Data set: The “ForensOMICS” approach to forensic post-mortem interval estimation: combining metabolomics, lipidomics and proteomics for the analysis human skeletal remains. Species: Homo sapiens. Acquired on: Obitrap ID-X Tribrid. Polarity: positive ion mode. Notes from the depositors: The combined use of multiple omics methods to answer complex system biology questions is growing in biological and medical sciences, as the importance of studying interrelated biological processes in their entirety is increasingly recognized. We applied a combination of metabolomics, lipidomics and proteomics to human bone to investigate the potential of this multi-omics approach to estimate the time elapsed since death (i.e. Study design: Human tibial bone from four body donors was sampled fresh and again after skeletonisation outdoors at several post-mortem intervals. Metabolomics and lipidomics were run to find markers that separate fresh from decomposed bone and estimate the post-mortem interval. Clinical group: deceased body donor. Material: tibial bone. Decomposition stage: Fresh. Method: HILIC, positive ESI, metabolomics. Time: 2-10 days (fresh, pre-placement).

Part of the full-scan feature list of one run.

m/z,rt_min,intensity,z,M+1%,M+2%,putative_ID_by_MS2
494.8110,0.51,5.0e5,1,21,-,
770.0465,0.81,5.6e5,2,52,-,
660.4830,0.81,3.8e5,1,7,-,
734.0182,0.81,3.5e5,1,25,-,
144.9817,0.90,5.1e5,1,6,-,
126.0545,0.91,9.1e5,-,-,-,C6H8NO2+
126.0546,1.37,5.7e5,-,-,-,C6H8NO2+
126.0545,1.51,6.3e5,-,-,-,C6H8NO2+
126.0545,1.61,6.5e5,-,-,-,C6H8NO2+
680.4784,1.63,1.6e7,1,48,11,
663.4522,1.63,1.5e7,1,46,11,
647.4573,1.63,1.5e6,1,46,10,
536.1640,1.63,1.4e6,-,-,-,
610.1825,1.63,1.4e6,1,54,39,
684.2010,1.63,5.6e5,1,62,49,
538.1623,1.63,4.8e5,1,33,8,
721.5050,1.64,1.5e7,1,47,12,
708.5098,1.64,7.2e6,1,49,12,
685.4337,1.64,9.1e5,1,41,-,
750.4050,1.64,8.3e5,1,50,49,
537.1647,1.64,8.0e5,-,-,-,
586.4369,1.64,3.8e5,-,-,-,
698.5760,1.67,9.7e5,1,43,9,
610.5236,1.67,8.1e5,1,37,-,
566.4976,1.67,6.1e5,1,36,-,
712.5918,1.67,5.4e5,1,38,-,
756.6176,1.67,5.1e5,1,50,-,
786.6285,1.67,4.6e5,1,46,-,
668.5659,1.67,4.5e5,1,40,-,
800.6437,1.67,4.3e5,1,46,-,
582.4926,1.68,1.3e6,1,37,7,
538.4666,1.68,1.3e6,1,35,9,
494.4408,1.68,1.2e6,1,29,6,
654.5502,1.68,9.8e5,1,40,8,
742.6026,1.68,7.7e5,1,49,-,
450.4148,1.68,6.7e5,1,34,-,
433.3881,1.68,5.2e5,1,25,-,
403.2322,1.68,3.7e5,1,25,-,
375.3467,1.69,8.9e5,1,26,-,
419.3727,1.69,7.6e5,1,25,-,
